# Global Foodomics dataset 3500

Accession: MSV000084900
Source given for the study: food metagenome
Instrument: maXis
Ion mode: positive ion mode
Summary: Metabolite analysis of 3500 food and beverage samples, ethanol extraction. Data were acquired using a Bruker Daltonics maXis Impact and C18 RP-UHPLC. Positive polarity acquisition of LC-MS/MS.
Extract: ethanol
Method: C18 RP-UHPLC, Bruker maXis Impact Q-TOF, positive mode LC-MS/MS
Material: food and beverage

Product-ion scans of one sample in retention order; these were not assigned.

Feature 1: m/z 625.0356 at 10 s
mz_values = np.array([393.972, 455.988, 475.994, 477.990, 540.006, 558.016, 622.029, 623.032])
intensity_values = np.array([21, 22, 27, 46, 121, 36, 999, 178])

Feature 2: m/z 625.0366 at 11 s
mz_values = np.array([393.971, 455.988, 475.993, 477.990, 540.006, 558.017, 622.029, 623.032])
intensity_values = np.array([26, 21, 27, 44, 117, 39, 999, 176])

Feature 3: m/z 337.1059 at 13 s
mz_values = np.array([80.948, 82.944, 90.978, 104.110, 104.993, 116.994, 158.964, 172.980, 203.053, 204.059, 221.018, 225.035, 280.089])
intensity_values = np.array([20, 21, 278, 27, 404, 50, 77, 125, 999, 81, 57, 23, 38])

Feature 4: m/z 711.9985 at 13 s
mz_values = np.array([90.977, 96.922, 98.921, 112.896, 140.069, 158.965, 203.053, 204.055, 205.069, 206.893, 208.890, 216.924, 218.920, 222.868, 224.865, 226.951, 230.943, 232.896, 234.895, 264.851, 266.848, 365.105, 366.111, 367.111, 387.091, 403.061, 527.160, 529.007])
intensity_values = np.array([52, 131, 63, 85, 118, 70, 999, 109, 81, 127, 120, 436, 73, 131, 135, 170, 57, 282, 173, 77, 74, 605, 204, 107, 51, 99, 104, 64])

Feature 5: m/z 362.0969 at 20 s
mz_values = np.array([85.030, 97.029, 127.039, 140.069, 145.049, 155.028, 158.997, 161.030, 170.997, 177.007, 182.034, 182.996, 185.042, 189.007, 191.039, 200.044, 201.008, 203.053, 204.056, 219.018, 261.029, 279.040])
intensity_values = np.array([52, 31, 148, 24, 51, 27, 59, 25, 59, 24, 23, 24, 240, 21, 74, 40, 48, 999, 31, 65, 78, 29])

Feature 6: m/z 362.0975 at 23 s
mz_values = np.array([85.030, 97.029, 127.039, 140.069, 145.050, 158.997, 163.059, 170.997, 182.034, 182.997, 185.043, 191.039, 201.005, 203.053, 204.056, 219.019, 261.027])
intensity_values = np.array([77, 32, 89, 60, 40, 70, 24, 27, 21, 29, 214, 29, 26, 999, 38, 30, 53])

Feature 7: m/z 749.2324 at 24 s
mz_values = np.array([185.043, 203.054, 227.052, 245.063, 302.074, 365.105, 366.111, 383.103, 407.116, 408.120, 409.121, 622.029])
intensity_values = np.array([54, 48, 69, 88, 31, 395, 54, 30, 999, 168, 32, 21])

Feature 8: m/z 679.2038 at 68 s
mz_values = np.array([509.153, 622.027, 679.207])
intensity_values = np.array([46, 102, 999])

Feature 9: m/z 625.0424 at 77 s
mz_values = np.array([393.970, 455.987, 475.995, 477.990, 540.007, 558.016, 622.029, 623.032])
intensity_values = np.array([22, 23, 24, 39, 114, 35, 999, 184])

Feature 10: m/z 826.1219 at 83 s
mz_values = np.array([146.060, 188.070, 189.075, 203.054, 205.098, 249.064, 540.011, 622.028, 623.031, 624.042, 644.009])
intensity_values = np.array([39, 300, 54, 38, 126, 26, 22, 999, 162, 31, 37])

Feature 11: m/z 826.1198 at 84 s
mz_values = np.array([188.071, 189.073, 203.052, 205.098, 206.102, 622.028, 623.032, 624.037, 644.005])
intensity_values = np.array([412, 49, 50, 136, 20, 999, 143, 30, 40])

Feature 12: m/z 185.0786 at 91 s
mz_values = np.array([91.055, 97.969, 113.965, 115.056, 116.063, 116.972, 117.057, 118.066, 118.945, 132.074, 141.959, 142.065, 143.073, 144.080, 146.061, 155.059, 164.992, 170.058])
intensity_values = np.array([240, 179, 52, 345, 58, 63, 175, 999, 43, 42, 43, 134, 896, 215, 296, 45, 36, 104])

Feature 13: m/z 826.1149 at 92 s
mz_values = np.array([188.070, 203.053, 204.058, 205.095, 207.060, 249.063, 622.028, 623.033, 644.017, 645.014])
intensity_values = np.array([229, 366, 58, 111, 67, 44, 999, 130, 199, 49])

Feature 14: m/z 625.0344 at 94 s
mz_values = np.array([393.971, 455.989, 475.993, 477.989, 540.007, 558.017, 622.029, 623.032])
intensity_values = np.array([23, 23, 26, 43, 115, 38, 999, 181])

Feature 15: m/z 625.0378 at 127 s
mz_values = np.array([393.971, 475.994, 477.990, 540.006, 558.017, 622.029, 623.032])
intensity_values = np.array([24, 27, 46, 114, 37, 999, 175])

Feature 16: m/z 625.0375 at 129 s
mz_values = np.array([393.971, 475.994, 477.990, 540.006, 558.016, 622.029, 623.032])
intensity_values = np.array([26, 23, 46, 112, 35, 999, 177])

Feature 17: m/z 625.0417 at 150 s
mz_values = np.array([393.971, 455.987, 475.997, 477.991, 540.007, 558.016, 622.029, 623.032])
intensity_values = np.array([24, 21, 26, 43, 111, 35, 999, 175])

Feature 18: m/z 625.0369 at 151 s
mz_values = np.array([393.971, 455.989, 475.993, 477.990, 540.007, 558.017, 622.029, 623.032])
intensity_values = np.array([22, 23, 25, 39, 114, 35, 999, 178])

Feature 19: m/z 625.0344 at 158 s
mz_values = np.array([393.970, 455.988, 475.994, 477.990, 540.006, 558.016, 622.029, 623.032])
intensity_values = np.array([27, 21, 27, 42, 115, 37, 999, 173])

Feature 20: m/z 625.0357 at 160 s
mz_values = np.array([393.971, 455.987, 475.995, 477.989, 540.006, 558.016, 622.028, 623.031])
intensity_values = np.array([23, 21, 24, 47, 114, 38, 999, 177])

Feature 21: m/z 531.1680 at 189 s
mz_values = np.array([135.002, 192.035, 207.064, 305.087, 347.099, 501.126, 531.167])
intensity_values = np.array([21, 19, 36, 18, 69, 54, 999])

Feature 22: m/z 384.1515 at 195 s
mz_values = np.array([135.032, 144.080, 147.043, 162.060, 178.073, 179.075, 206.067, 208.059, 252.109, 276.896])
intensity_values = np.array([27, 49, 38, 27, 999, 95, 177, 44, 509, 35])

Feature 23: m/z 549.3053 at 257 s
mz_values = np.array([191.070, 248.128, 257.095, 319.202, 385.229, 403.268, 404.272, 465.238, 549.306])
intensity_values = np.array([143, 125, 48, 85, 109, 38, 32, 62, 999])

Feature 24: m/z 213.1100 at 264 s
mz_values = np.array([77.039, 81.034, 84.961, 105.034, 106.036, 149.061, 195.090, 213.110])
intensity_values = np.array([173, 36, 106, 999, 127, 367, 43, 98])

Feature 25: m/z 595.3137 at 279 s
mz_values = np.array([140.067, 147.043, 157.132, 159.116, 177.127, 191.071, 192.073, 242.191, 248.127, 249.133, 269.172, 285.190, 298.205, 319.203, 403.269, 404.275, 405.253, 431.265, 432.266, 449.276, 450.279, 451.275, 595.312])
intensity_values = np.array([35, 221, 45, 45, 44, 767, 115, 37, 392, 48, 82, 72, 34, 48, 94, 45, 47, 289, 116, 999, 320, 73, 45])

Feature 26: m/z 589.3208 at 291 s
mz_values = np.array([407.246, 558.009, 587.298, 589.319])
intensity_values = np.array([54, 113, 94, 999])

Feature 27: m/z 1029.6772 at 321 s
mz_values = np.array([353.229, 369.196, 370.197, 371.206, 375.212, 387.206, 388.210, 699.436, 700.440, 701.440, 702.441])
intensity_values = np.array([21, 545, 97, 21, 181, 498, 120, 999, 370, 85, 24])

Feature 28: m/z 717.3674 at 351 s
mz_values = np.array([555.316, 715.349, 717.365])
intensity_values = np.array([70, 119, 999])

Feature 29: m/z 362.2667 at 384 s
mz_values = np.array([188.919, 359.221, 360.218, 362.267])
intensity_values = np.array([40, 41, 148, 999])

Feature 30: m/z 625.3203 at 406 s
mz_values = np.array([331.957, 393.970, 413.977, 455.986, 465.281, 475.995, 477.989, 540.006, 541.009, 558.017, 622.028, 623.031])
intensity_values = np.array([21, 31, 25, 26, 21, 30, 53, 130, 21, 47, 999, 285])

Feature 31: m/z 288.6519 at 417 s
mz_values = np.array([86.099, 104.106, 105.071, 112.992, 118.921, 121.019, 125.000, 136.932, 139.030, 162.947, 166.065, 180.958, 181.029, 184.073, 185.078, 192.958, 196.928, 198.969, 202.965, 210.968, 237.993, 240.100, 258.043])
intensity_values = np.array([107, 178, 69, 60, 87, 63, 255, 101, 52, 222, 123, 123, 62, 999, 86, 67, 54, 52, 41, 54, 49, 332, 53])

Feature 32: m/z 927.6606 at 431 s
mz_values = np.array([317.179, 318.183, 335.190, 336.194, 337.194, 339.184, 341.207, 353.201, 354.203, 371.211, 595.404, 596.407, 597.410, 613.413, 614.416, 615.417, 629.352, 631.424, 632.429])
intensity_values = np.array([563, 108, 999, 175, 23, 23, 245, 537, 96, 46, 482, 200, 44, 219, 83, 23, 23, 195, 88])

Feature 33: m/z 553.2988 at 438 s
mz_values = np.array([184.073, 198.974, 199.019, 333.165, 377.265, 378.270, 419.277, 535.282, 550.627, 551.638, 553.298])
intensity_values = np.array([16, 32, 23, 16, 123, 34, 28, 13, 13, 14, 999])

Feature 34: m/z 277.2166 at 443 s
mz_values = np.array([67.056, 69.069, 79.054, 81.034, 81.070, 83.050, 83.085, 91.055, 93.071, 95.050, 95.086, 105.070, 107.086, 109.066, 119.085, 121.101, 129.071, 131.086, 133.101, 135.119, 147.119, 149.132, 151.111, 161.131, 165.127, 166.132, 189.128, 277.216])
intensity_values = np.array([245, 133, 503, 999, 649, 143, 160, 898, 585, 653, 427, 704, 377, 289, 309, 174, 118, 160, 602, 227, 346, 142, 495, 162, 677, 145, 169, 868])

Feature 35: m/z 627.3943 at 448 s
mz_values = np.array([306.278, 317.207, 318.213, 331.960, 333.175, 334.180, 339.191, 351.185, 352.189, 353.196, 369.195, 370.197, 373.191, 395.972, 478.004, 479.997, 542.005, 623.026, 624.032, 625.037, 627.393])
intensity_values = np.array([27, 55, 30, 30, 391, 69, 72, 912, 142, 29, 846, 195, 39, 38, 43, 52, 86, 37, 999, 183, 350])

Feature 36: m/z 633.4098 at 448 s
mz_values = np.array([306.282, 317.206, 339.191, 340.191, 341.198, 351.185, 352.189, 355.175, 369.190, 370.200, 515.321, 516.320, 613.396])
intensity_values = np.array([43, 46, 999, 150, 22, 51, 61, 25, 46, 36, 116, 29, 21])

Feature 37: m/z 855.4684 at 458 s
mz_values = np.array([263.235, 269.176, 335.264, 337.276, 338.276, 341.208, 413.216, 463.301, 521.325, 531.399, 541.352, 575.233, 576.239, 683.360, 684.365, 693.414, 793.463, 853.532, 855.471])
intensity_values = np.array([17, 13, 20, 32, 16, 18, 24, 14, 12, 55, 23, 19, 24, 39, 29, 15, 22, 14, 999])

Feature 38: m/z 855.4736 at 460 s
mz_values = np.array([145.051, 149.133, 158.997, 195.136, 227.127, 263.236, 269.174, 275.044, 293.055, 311.061, 337.274, 338.278, 339.219, 339.291, 341.207, 413.221, 531.404, 532.406, 541.333, 542.341, 557.295, 575.232, 675.442, 683.361, 684.362, 693.438, 853.532, 855.472])
intensity_values = np.array([10, 9, 12, 10, 13, 10, 27, 19, 21, 9, 90, 23, 14, 9, 32, 23, 88, 32, 56, 26, 41, 33, 24, 55, 25, 12, 24, 999])

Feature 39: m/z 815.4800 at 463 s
mz_values = np.array([109.103, 111.043, 155.106, 173.116, 184.073, 229.144, 230.148, 245.229, 263.237, 299.151, 303.228, 337.275, 338.277, 355.177, 373.187, 374.188, 378.262, 491.373, 492.376, 493.376, 507.234, 508.235, 599.391, 617.399, 635.414, 636.414, 637.421, 813.518])
intensity_values = np.array([87, 48, 162, 112, 147, 458, 58, 67, 107, 151, 54, 928, 313, 52, 731, 185, 61, 999, 314, 47, 84, 48, 54, 78, 535, 204, 58, 60])

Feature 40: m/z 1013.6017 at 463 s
mz_values = np.array([515.296, 683.367, 684.363, 734.363, 1009.572, 1010.576, 1011.580, 1013.602])
intensity_values = np.array([12, 24, 16, 12, 31, 28, 55, 999])

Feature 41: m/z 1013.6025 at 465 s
mz_values = np.array([513.362, 683.358, 733.362, 734.375, 1009.559, 1010.571, 1011.581, 1013.605])
intensity_values = np.array([12, 21, 17, 14, 15, 35, 64, 999])

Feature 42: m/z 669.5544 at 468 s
mz_values = np.array([184.073, 185.081, 238.180, 346.273, 347.276, 622.032])
intensity_values = np.array([507, 25, 36, 999, 227, 38])

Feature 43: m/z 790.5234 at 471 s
mz_values = np.array([123.117, 177.120, 184.074, 185.076, 198.150, 199.153, 238.180, 239.182, 256.190, 302.248, 303.253, 306.279, 313.271, 320.259, 321.260, 322.262, 337.274, 338.271, 339.275, 340.281, 467.373, 515.376, 605.562, 629.469])
intensity_values = np.array([24, 25, 308, 32, 531, 91, 999, 159, 26, 120, 55, 84, 36, 840, 212, 26, 90, 676, 216, 59, 31, 26, 36, 29])

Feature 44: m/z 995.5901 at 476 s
mz_values = np.array([229.145, 337.274, 338.277, 437.201, 699.354, 991.555, 992.581, 993.578, 995.592])
intensity_values = np.array([28, 41, 31, 38, 69, 29, 38, 44, 999])

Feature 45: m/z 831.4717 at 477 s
mz_values = np.array([171.106, 177.129, 184.074, 269.172, 313.275, 314.279, 413.217, 437.208, 507.404, 508.409, 520.338, 575.233, 576.238, 659.369, 660.371, 810.524, 829.017, 831.473])
intensity_values = np.array([12, 13, 263, 15, 43, 13, 22, 13, 75, 19, 20, 53, 22, 37, 17, 14, 12, 999])

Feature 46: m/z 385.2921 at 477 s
mz_values = np.array([324.330, 385.293])
intensity_values = np.array([110, 999])

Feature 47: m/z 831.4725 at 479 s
mz_values = np.array([111.047, 149.133, 184.074, 185.079, 195.138, 229.146, 313.274, 314.273, 383.284, 413.216, 414.233, 424.725, 468.372, 469.386, 507.408, 508.407, 509.408, 520.336, 531.406, 575.232, 576.232, 651.441, 659.362, 660.367, 669.426, 670.415, 829.042, 831.471])
intensity_values = np.array([9, 12, 161, 11, 19, 14, 58, 14, 9, 37, 10, 8, 9, 8, 83, 18, 13, 10, 8, 103, 21, 8, 41, 12, 14, 10, 10, 999])

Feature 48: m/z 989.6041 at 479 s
mz_values = np.array([229.143, 269.176, 337.275, 338.277, 339.289, 375.163, 531.369, 531.403, 532.397, 613.491, 647.501, 699.355, 989.602])
intensity_values = np.array([24, 24, 155, 35, 23, 18, 23, 36, 22, 20, 25, 18, 999])

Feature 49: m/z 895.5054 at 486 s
mz_values = np.array([184.075, 615.264, 683.361, 684.365, 834.479, 895.501])
intensity_values = np.array([26, 51, 44, 25, 28, 999])

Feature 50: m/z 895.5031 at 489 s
mz_values = np.array([615.271, 683.367, 684.362, 686.358, 733.446, 895.502])
intensity_values = np.array([43, 31, 25, 13, 13, 999])

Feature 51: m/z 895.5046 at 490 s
mz_values = np.array([337.280, 534.470, 615.269, 683.359, 684.366, 734.460, 895.503])
intensity_values = np.array([22, 12, 61, 47, 17, 13, 999])
